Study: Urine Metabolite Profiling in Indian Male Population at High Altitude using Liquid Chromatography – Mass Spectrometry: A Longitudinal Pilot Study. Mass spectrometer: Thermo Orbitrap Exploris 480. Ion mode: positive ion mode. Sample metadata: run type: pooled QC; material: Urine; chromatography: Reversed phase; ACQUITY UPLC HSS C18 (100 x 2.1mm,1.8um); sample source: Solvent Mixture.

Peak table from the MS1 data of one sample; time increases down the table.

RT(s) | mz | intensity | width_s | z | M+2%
362 | 186.1128 | 1.4e7 | 5 | 1 | -
362 | 504.2659 | 8.7e6 | 5 | - | -
362 | 394.1715 | 7.5e6 | 6 | 1 | -
362 | 300.0905 | 7.5e6 | 5 | - | -
362 | 254.1027 | 7.2e6 | 5 | - | -
362 | 355.1142 | 5.1e6 | 5 | - | -
362 | 338.0876 | 4.9e6 | 5 | - | -
362 | 118.0653 | 4.3e6 | 5 | - | -
362 | 489.2344 | 3.7e6 | 4 | - | -
362 | 360.0696 | 3.3e6 | 5 | - | -
362 | 144.0446 | 2.7e6 | 4 | - | -
362 | 382.1327 | 2.6e6 | 4 | - | -
362 | 161.0599 | 2.5e6 | 6 | - | -
362 | 413.2112 | 2.5e6 | 4 | - | -
362 | 400.1432 | 2.4e6 | 5 | - | -
362 | 422.2392 | 2.2e6 | 10 | - | -
362 | 362.2004 | 2.1e6 | 6 | - | -
362 | 243.1132 | 2.0e6 | 4 | - | -
363 | 329.1713 | 1.5e7 | 5 | 1 | -
363 | 202.0866 | 1.3e7 | 5 | - | -
363 | 261.1160 | 5.6e6 | 4 | - | -
363 | 478.2292 | 4.1e6 | 7 | - | -
363 | 393.2392 | 2.5e6 | 6 | - | -
363 | 292.1584 | 2.1e6 | 5 | - | -
363 | 487.2295 | 2.0e6 | 7 | - | -
364 | 216.1598 | 1.2e7 | 5 | 1 | -
364 | 390.1403 | 9.2e6 | 11 | 1 | -
364 | 204.0692 | 8.0e6 | 5 | - | -
364 | 388.1796 | 7.5e6 | 5 | - | -
364 | 344.2073 | 6.7e6 | 7 | 1 | -
364 | 196.0607 | 6.2e6 | 5 | - | -
364 | 162.0585 | 5.7e6 | 5 | - | -
364 | 350.0877 | 5.5e6 | 5 | - | -
364 | 574.1598 | 4.7e6 | 4 | - | -
364 | 107.0493 | 3.7e6 | 4 | - | -
364 | 121.0286 | 3.3e6 | 5 | - | -
364 | 389.1821 | 3.3e6 | 5 | - | -
364 | 432.1509 | 2.1e6 | 7 | - | -
365 | 380.1824 | 1.2e7 | 5 | 1 | -
365 | 431.2219 | 1.1e7 | 5 | 1 | -
365 | 147.0807 | 6.0e6 | 5 | - | -
365 | 197.0812 | 5.3e6 | 7 | - | -
365 | 222.1128 | 4.5e6 | 5 | - | -
365 | 179.0706 | 4.2e6 | 10 | - | -
365 | 461.1088 | 3.9e6 | 4 | - | -
365 | 297.0908 | 3.9e6 | 4 | - | -
365 | 231.1231 | 3.2e6 | 5 | - | -
365 | 393.1413 | 2.7e6 | 4 | - | -
365 | 270.1704 | 2.5e6 | 6 | - | -
365 | 193.0862 | 2.3e6 | 7 | - | -
365 | 159.1018 | 2.3e6 | 7 | - | -
365 | 257.1388 | 2.1e6 | 6 | - | -
365 | 277.1110 | 2.0e6 | 11 | - | -
366 | 334.0927 | 1.1e7 | 6 | 1 | -
366 | 380.1560 | 8.1e6 | 6 | 1 | -
366 | 352.1609 | 7.8e6 | 7 | 1 | -
366 | 183.1858 | 3.9e6 | 4 | - | -
366 | 179.0818 | 2.7e6 | 4 | - | -
366 | 221.0812 | 2.6e6 | 6 | - | -
366 | 368.1534 | 2.4e6 | 4 | - | -
367 | 534.3130 | 1.3e7 | 5 | 1 | -
367 | 391.2632 | 4.1e6 | 10 | - | -
367 | 157.1225 | 3.6e6 | 7 | - | -
367 | 574.1714 | 2.3e6 | 4 | - | -
368 | 277.1187 | 4.4e6 | 4 | - | -
368 | 233.1540 | 4.3e6 | 12 | - | -
368 | 395.1570 | 2.9e6 | 4 | - | -
368 | 204.1233 | 2.9e6 | 7 | - | -
368 | 277.1650 | 2.8e6 | 5 | - | -
368 | 158.1178 | 2.4e6 | 5 | - | -
368 | 304.2123 | 2.2e6 | 7 | - | -
369 | 245.1500 | 9.6e6 | 5 | - | -
369 | 464.2500 | 7.1e6 | 6 | 1 | -
369 | 431.1921 | 5.3e6 | 6 | 1 | -
369 | 255.1595 | 5.1e6 | 7 | - | -
369 | 366.1765 | 4.3e6 | 7 | - | -
369 | 420.2236 | 2.2e6 | 7 | - | -
369 | 399.1657 | 2.0e6 | 16 | - | -
369 | 173.1175 | 2.0e6 | 8 | - | -
370 | 424.2186 | 8.8e6 | 5 | 1 | -
370 | 406.1718 | 4.7e6 | 4 | - | -
370 | 264.1598 | 4.6e6 | 4 | - | -
370 | 556.2397 | 3.9e6 | 5 | - | -
370 | 279.1708 | 3.2e6 | 4 | - | -
370 | 507.2378 | 2.9e6 | 3 | 1 | -
370 | 339.1920 | 2.6e6 | 4 | - | -
370 | 414.1953 | 2.5e6 | 5 | - | -
370 | 469.2073 | 2.5e6 | 9 | - | -
370 | 396.1850 | 2.4e6 | 6 | - | -
371 | 376.1610 | 2.0e7 | 5 | 1 | -
371 | 378.1191 | 1.2e7 | 5 | 1 | -
371 | 202.0866 | 9.8e6 | 5 | - | -
371 | 165.0912 | 5.5e6 | 23 | - | -
371 | 343.1394 | 5.4e6 | 6 | 1 | -
371 | 242.1391 | 5.0e6 | 7 | - | -
371 | 325.1287 | 5.0e6 | 5 | - | -
371 | 569.2713 | 4.1e6 | 4 | - | -
371 | 328.1761 | 3.3e6 | 4 | - | -
371 | 169.0862 | 2.9e6 | 5 | - | -
371 | 419.1669 | 2.8e6 | 6 | - | -
371 | 313.1764 | 2.7e6 | 4 | - | -
371 | 401.1814 | 2.4e6 | 14 | - | -
371 | 392.2657 | 2.3e6 | 4 | - | -
371 | 280.1185 | 2.0e6 | 4 | - | -
372 | 280.1661 | 1.3e7 | 4 | - | -
372 | 361.1500 | 7.4e6 | 5 | - | -
372 | 183.1018 | 6.3e6 | 8 | - | -
372 | 474.1980 | 6.2e6 | 4 | 1 | -
372 | 302.1966 | 5.0e6 | 10 | 1 | -
372 | 314.1604 | 3.8e6 | 5 | - | -
372 | 383.1319 | 2.8e6 | 6 | - | -
372 | 663.3207 | 2.7e6 | 4 | - | -
372 | 360.1661 | 2.4e6 | 4 | - | -
373 | 232.1911 | 1.1e7 | 4 | - | -
373 | 422.2030 | 1.1e7 | 6 | 1 | -
373 | 374.2003 | 6.8e6 | 5 | - | -
373 | 361.1401 | 6.1e6 | 5 | - | -
373 | 548.2923 | 4.5e6 | 4 | - | -
373 | 487.2185 | 3.8e6 | 5 | - | -
373 | 311.1857 | 3.1e6 | 4 | - | -
373 | 356.1897 | 3.0e6 | 4 | - | -
373 | 336.1578 | 2.9e6 | 4 | - | -
373 | 405.1765 | 2.5e6 | 7 | - | -
373 | 242.1755 | 2.2e6 | 4 | - | -
374 | 429.2128 | 1.1e7 | 5 | 1 | -
374 | 227.1282 | 8.9e6 | 5 | 1 | -
374 | 412.1359 | 7.6e6 | 5 | - | -
374 | 411.2021 | 6.9e6 | 5 | 1 | -
374 | 191.1070 | 6.8e6 | 8 | 1 | -
374 | 325.1651 | 6.1e6 | 4 | - | -
374 | 177.0913 | 4.3e6 | 6 | - | -
374 | 245.1387 | 4.2e6 | 5 | - | -
374 | 561.2298 | 3.7e6 | 6 | - | -
374 | 181.1226 | 3.6e6 | 6 | - | -
374 | 397.1614 | 3.3e6 | 7 | - | -
374 | 372.1118 | 3.2e6 | 5 | - | -
374 | 218.0815 | 2.6e6 | 6 | - | -
374 | 292.1585 | 2.3e6 | 5 | - | -
374 | 401.1449 | 2.1e6 | 6 | - | -
375 | 230.0735 | 1.1e7 | 5 | 1 | -
375 | 193.0974 | 1.1e7 | 5 | - | -
375 | 374.0853 | 8.8e6 | 5 | - | -
375 | 160.0759 | 6.1e6 | 8 | - | -
375 | 252.1235 | 5.2e6 | 6 | - | -
375 | 465.1624 | 3.9e6 | 4 | - | -
375 | 376.1796 | 2.9e6 | 5 | - | -
375 | 725.1806 | 2.7e6 | 4 | - | -
375 | 310.2017 | 2.5e6 | 4 | - | -
375 | 350.0877 | 2.5e6 | 5 | - | -
375 | 325.1763 | 2.5e6 | 6 | - | -
375 | 390.0591 | 2.4e6 | 5 | - | -
375 | 174.0552 | 2.3e6 | 4 | - | -
375 | 146.0602 | 2.2e6 | 7 | - | -
375 | 174.1127 | 2.1e6 | 5 | - | -
376 | 130.0500 | 1.9e7 | 7 | 1 | -
376 | 578.3390 | 1.2e7 | 5 | - | -
376 | 392.1559 | 9.5e6 | 7 | - | -
376 | 258.1468 | 7.6e6 | 4 | - | -
376 | 466.2656 | 5.0e6 | 7 | 1 | -
376 | 480.1874 | 4.6e6 | 4 | - | -
376 | 177.1276 | 4.4e6 | 5 | - | -
376 | 373.1500 | 3.8e6 | 4 | - | -
376 | 371.1708 | 3.7e6 | 4 | - | -
376 | 137.0599 | 3.5e6 | 7 | - | -
376 | 159.1171 | 3.4e6 | 13 | - | -
376 | 231.1383 | 3.1e6 | 9 | - | -
376 | 744.2713 | 3.0e6 | 3 | - | -
376 | 326.1792 | 2.8e6 | 4 | - | -
376 | 323.1607 | 2.0e6 | 5 | - | -
377 | 370.2092 | 8.7e6 | 5 | - | -
377 | 129.0660 | 8.6e6 | 3 | - | -
377 | 433.2375 | 8.4e6 | 5 | 1 | -
377 | 147.0766 | 7.9e6 | 5 | - | -
377 | 239.1394 | 7.5e6 | 5 | - | -
377 | 303.1555 | 4.6e6 | 5 | - | -
377 | 302.2079 | 2.0e6 | 5 | - | -
378 | 386.2181 | 1.8e7 | 5 | 1 | -
378 | 281.1055 | 1.1e7 | 4 | - | -
378 | 535.2748 | 8.1e6 | 4 | - | -
378 | 390.2494 | 5.9e6 | 4 | - | -
378 | 111.0806 | 3.7e6 | 5 | - | -
378 | 212.1285 | 3.3e6 | 8 | - | -
378 | 295.1059 | 3.3e6 | 4 | - | -
378 | 101.0711 | 3.1e6 | 5 | - | -
378 | 206.1213 | 2.9e6 | 4 | - | -
378 | 211.1444 | 2.9e6 | 5 | - | -
379 | 608.3861 | 1.8e7 | 5 | 1 | -
379 | 801.6539 | 9.0e6 | 3 | 2 | -
379 | 801.9041 | 8.8e6 | 3 | - | -
379 | 290.1426 | 4.8e6 | 4 | - | -
379 | 641.7252 | 3.5e6 | 4 | - | -
379 | 208.0971 | 3.3e6 | 7 | - | -
379 | 200.1285 | 2.9e6 | 5 | - | -
380 | 560.9976 | 1.1e7 | 4 | 3 | -
380 | 502.2292 | 8.6e6 | 5 | - | -
380 | 458.2030 | 4.2e6 | 5 | - | -
380 | 167.0705 | 3.9e6 | 5 | - | -
380 | 313.1650 | 3.7e6 | 5 | - | -
380 | 433.1138 | 3.6e6 | 7 | - | -
380 | 222.1128 | 3.2e6 | 5 | - | -
380 | 432.2602 | 3.1e6 | 4 | - | -
380 | 441.1765 | 2.6e6 | 6 | - | -
380 | 416.1559 | 2.5e6 | 5 | - | -
380 | 284.1498 | 2.4e6 | 7 | - | -
380 | 436.1822 | 2.4e6 | 11 | - | -
380 | 183.1858 | 8.9e6 | 5 | - | -
380 | 382.1715 | 7.9e6 | 10 | - | -
380 | 840.9924 | 7.8e6 | 4 | 2 | -
380 | 443.1922 | 7.7e6 | 4 | - | -
380 | 322.1689 | 7.3e6 | 5 | - | -
380 | 248.0922 | 5.2e6 | 5 | - | -
380 | 362.1817 | 4.7e6 | 4 | - | -
380 | 776.6424 | 4.7e6 | 4 | - | -
380 | 776.3918 | 4.5e6 | 3 | - | -
380 | 403.1971 | 4.3e6 | 14 | - | -
380 | 242.1391 | 3.9e6 | 4 | - | -
380 | 258.1341 | 3.8e6 | 5 | - | -
380 | 621.3148 | 3.8e6 | 3 | - | -
380 | 592.3184 | 3.7e6 | 4 | - | -
380 | 440.2135 | 3.6e6 | 7 | - | -
380 | 166.0865 | 3.3e6 | 6 | - | -
380 | 434.1665 | 3.1e6 | 8 | - | -
380 | 354.1766 | 3.1e6 | 5 | - | -
380 | 621.7157 | 3.0e6 | 4 | - | -
380 | 621.5154 | 2.9e6 | 3 | - | -
380 | 336.1577 | 2.3e6 | 6 | - | -
380 | 318.1916 | 2.3e6 | 7 | - | -
380 | 120.0809 | 2.0e6 | 6 | - | -
381 | 185.1175 | 1.9e7 | 6 | 1 | -
381 | 167.1069 | 1.9e7 | 6 | 1 | -
381 | 372.2388 | 1.6e7 | 5 | 1 | -
381 | 361.1500 | 1.2e7 | 5 | 1 | -
381 | 669.2662 | 7.4e6 | 4 | - | -
381 | 456.1886 | 6.5e6 | 4 | - | -
381 | 294.1705 | 6.0e6 | 4 | - | -
381 | 544.1857 | 5.9e6 | 5 | - | -
381 | 383.1320 | 5.0e6 | 5 | - | -
381 | 149.0963 | 4.5e6 | 7 | - | -
381 | 267.1232 | 4.5e6 | 10 | - | -
381 | 394.2087 | 3.9e6 | 7 | - | -
381 | 107.0857 | 3.6e6 | 8 | - | -
381 | 332.1532 | 2.9e6 | 9 | - | -
381 | 253.0931 | 2.6e6 | 4 | - | -
382 | 194.0814 | 1.5e7 | 5 | - | -
382 | 119.0493 | 1.3e7 | 4 | - | -
382 | 420.1873 | 1.3e7 | 5 | 1 | -
382 | 622.3653 | 8.8e6 | 4 | 1 | -
382 | 387.2022 | 7.1e6 | 5 | - | -
382 | 342.2280 | 4.2e6 | 6 | - | -
382 | 343.1394 | 4.2e6 | 7 | - | -
382 | 421.1825 | 3.5e6 | 5 | - | -
382 | 259.1656 | 3.2e6 | 4 | - | -
382 | 388.1795 | 2.0e6 | 12 | - | -
383 | 550.2326 | 1.6e7 | 4 | 1 | -
383 | 652.4122 | 1.4e7 | 3 | - | -
383 | 638.0260 | 1.4e7 | 3 | 3 | -
383 | 306.1739 | 1.3e7 | 4 | - | -
383 | 956.5356 | 1.2e7 | 3 | 2 | -
383 | 384.1483 | 7.4e6 | 5 | - | -
383 | 559.2758 | 7.3e6 | 3 | - | -
383 | 296.1497 | 4.6e6 | 4 | - | -
383 | 431.0981 | 3.9e6 | 4 | - | -
383 | 363.2031 | 3.1e6 | 6 | - | -
383 | 325.1287 | 3.1e6 | 5 | - | -
383 | 449.2030 | 2.6e6 | 8 | - | -
383 | 554.2239 | 2.3e6 | 8 | - | -
383 | 404.1560 | 2.0e6 | 4 | - | -
384 | 471.2346 | 1.7e7 | 8 | 1 | -
384 | 467.1305 | 9.8e6 | 4 | - | -
384 | 360.2136 | 9.0e6 | 4 | - | -
384 | 484.2397 | 3.7e6 | 6 | - | -
384 | 279.1231 | 2.2e6 | 7 | - | -
385 | 381.1763 | 2.0e7 | 5 | - | -
385 | 187.1332 | 1.3e7 | 5 | - | -
385 | 345.1550 | 1.1e7 | 5 | 1 | -
385 | 398.2029 | 1.1e7 | 3 | - | -
385 | 205.1437 | 1.1e7 | 3 | - | -
385 | 260.1860 | 1.0e7 | 4 | - | -
385 | 398.1275 | 8.9e6 | 10 | 1 | -
385 | 386.1639 | 6.4e6 | 5 | - | -
385 | 141.1276 | 6.1e6 | 7 | - | -
385 | 429.2130 | 6.0e6 | 10 | - | -
385 | 403.1584 | 5.8e6 | 5 | - | -
385 | 354.2282 | 5.3e6 | 6 | - | -
385 | 421.1250 | 4.7e6 | 6 | 1 | -
385 | 252.1433 | 4.2e6 | 5 | - | -
385 | 151.1120 | 4.0e6 | 10 | - | -
385 | 333.1373 | 3.8e6 | 5 | - | -
385 | 258.1704 | 3.2e6 | 4 | - | -
385 | 503.2794 | 2.8e6 | 6 | - | -
385 | 290.1966 | 2.6e6 | 6 | - | -
385 | 207.1383 | 2.4e6 | 32 | - | -
386 | 388.2338 | 1.3e7 | 4 | - | -
386 | 201.1124 | 1.3e7 | 5 | - | -
386 | 253.1439 | 1.2e7 | 16 | 1 | -
386 | 435.1617 | 1.1e7 | 5 | - | -
386 | 297.0908 | 9.9e6 | 3 | - | -
386 | 464.2135 | 8.6e6 | 7 | 1 | -
386 | 199.0968 | 8.5e6 | 5 | - | -
386 | 462.1979 | 6.6e6 | 5 | - | -
386 | 252.1235 | 6.4e6 | 8 | - | -
386 | 478.1928 | 5.9e6 | 8 | - | -
386 | 235.1332 | 5.5e6 | 31 | - | -
386 | 429.1764 | 4.1e6 | 7 | - | -
386 | 346.1324 | 4.0e6 | 9 | - | -
386 | 437.1772 | 4.0e6 | 7 | - | -
386 | 170.0603 | 3.8e6 | 7 | - | -
386 | 298.1653 | 3.6e6 | 4 | - | -
386 | 375.1292 | 2.6e6 | 4 | - | -
386 | 427.1593 | 2.1e6 | 14 | - | -
387 | 374.2544 | 1.2e7 | 6 | 1 | -
387 | 181.0862 | 1.1e7 | 5 | - | -
387 | 648.1962 | 9.0e6 | 5 | 1 | -
387 | 163.0756 | 8.2e6 | 5 | - | -
387 | 183.1859 | 7.1e6 | 4 | - | -
387 | 696.4382 | 7.0e6 | 3 | - | -
387 | 568.2397 | 6.9e6 | 5 | 1 | -
387 | 183.1018 | 6.8e6 | 7 | - | -
387 | 201.0947 | 6.5e6 | 4 | - | -
387 | 123.0806 | 6.5e6 | 5 | - | -
387 | 387.1658 | 6.4e6 | 6 | - | -
387 | 217.1226 | 5.0e6 | 12 | - | -
387 | 291.1320 | 5.0e6 | 5 | - | -
387 | 344.1710 | 4.9e6 | 6 | - | -
387 | 508.2186 | 4.9e6 | 5 | - | -
387 | 405.1764 | 4.3e6 | 16 | - | -
387 | 588.1754 | 3.6e6 | 5 | - | -
387 | 289.1650 | 3.6e6 | 8 | - | -
387 | 251.1394 | 3.2e6 | 6 | - | -
387 | 357.1186 | 3.1e6 | 4 | - | -
387 | 446.2029 | 2.9e6 | 13 | - | -
387 | 327.1444 | 2.2e6 | 6 | - | -
388 | 218.1213 | 1.7e7 | 4 | - | -
388 | 458.2030 | 1.4e7 | 5 | 1 | -
388 | 446.1488 | 7.9e6 | 3 | - | -
388 | 311.1970 | 6.4e6 | 4 | - | -
388 | 362.1816 | 6.3e6 | 7 | - | -
388 | 618.1858 | 5.3e6 | 5 | - | -
388 | 418.2808 | 5.2e6 | 5 | - | -
388 | 329.1601 | 4.6e6 | 6 | - | -
388 | 238.1078 | 4.3e6 | 5 | - | -
388 | 292.1583 | 3.7e6 | 4 | - | -
388 | 538.2295 | 3.3e6 | 5 | - | -
388 | 205.0896 | 2.8e6 | 4 | - | -
388 | 372.1846 | 2.7e6 | 16 | - | -
388 | 141.0912 | 2.7e6 | 7 | - | -
389 | 551.1849 | 8.5e6 | 4 | - | -
389 | 346.0673 | 6.4e6 | 4 | - | -
389 | 399.1670 | 6.1e6 | 8 | - | -
389 | 191.0706 | 6.1e6 | 4 | - | -
389 | 390.2494 | 5.1e6 | 5 | - | -
389 | 360.1658 | 4.3e6 | 5 | - | -
389 | 244.1546 | 3.3e6 | 6 | - | -
389 | 449.2391 | 2.5e6 | 8 | - | -
389 | 123.1170 | 2.3e6 | 13 | - | -
389 | 227.1645 | 2.2e6 | 7 | - | -
389 | 432.3481 | 2.1e6 | 9 | - | -
390 | 456.2423 | 2.0e7 | 4 | 1 | -
390 | 237.1489 | 9.3e6 | 20 | - | -
390 | 206.0815 | 5.6e6 | 3 | - | -
390 | 280.1183 | 4.1e6 | 4 | - | -
390 | 213.1125 | 3.9e6 | 8 | - | -
390 | 339.1809 | 2.0e6 | 16 | - | -
391 | 422.2029 | 1.5e7 | 12 | 1 | -
391 | 476.2686 | 1.3e7 | 4 | - | -
391 | 247.1332 | 1.2e7 | 4 | - | -
391 | 441.1764 | 1.2e7 | 4 | - | -
391 | 458.2579 | 9.3e6 | 4 | - | -
391 | 265.1438 | 8.7e6 | 6 | - | -
391 | 267.1595 | 7.0e6 | 6 | - | -
391 | 336.1633 | 6.8e6 | 4 | - | -
391 | 306.1378 | 6.3e6 | 5 | - | -
391 | 348.1482 | 5.1e6 | 6 | - | -
391 | 239.1282 | 4.4e6 | 6 | - | -
391 | 385.1495 | 4.1e6 | 11 | - | -
391 | 370.1866 | 4.1e6 | 5 | - | -
391 | 510.2362 | 3.9e6 | 5 | - | -
391 | 328.1760 | 3.6e6 | 16 | - | -
391 | 203.1281 | 3.5e6 | 5 | - | -
391 | 229.1226 | 3.3e6 | 4 | - | -
391 | 626.2088 | 3.3e6 | 4 | - | -
391 | 226.3709 | 2.5e6 | 15 | - | -
391 | 400.1610 | 2.4e6 | 13 | - | -
391 | 366.2129 | 2.4e6 | 9 | - | -
391 | 353.1712 | 2.2e6 | 5 | - | -
391 | 137.1327 | 2.1e6 | 7 | - | -
392 | 388.1245 | 1.8e7 | 4 | 1 | -
392 | 271.2020 | 1.7e7 | 4 | 1 | -
392 | 314.1967 | 1.4e7 | 5 | 1 | -
392 | 287.1494 | 6.5e6 | 7 | - | -
392 | 279.1595 | 6.4e6 | 12 | - | -
392 | 195.0654 | 5.7e6 | 4 | - | -
392 | 149.0235 | 5.0e6 | 4 | - | -
392 | 307.1520 | 5.0e6 | 4 | - | -
392 | 213.1277 | 4.8e6 | 4 | - | -
392 | 420.2235 | 4.4e6 | 5 | - | -
392 | 472.2185 | 4.2e6 | 4 | - | -
392 | 388.1608 | 3.5e6 | 4 | - | -
392 | 157.1014 | 3.3e6 | 9 | - | -
392 | 455.1917 | 2.9e6 | 4 | - | -
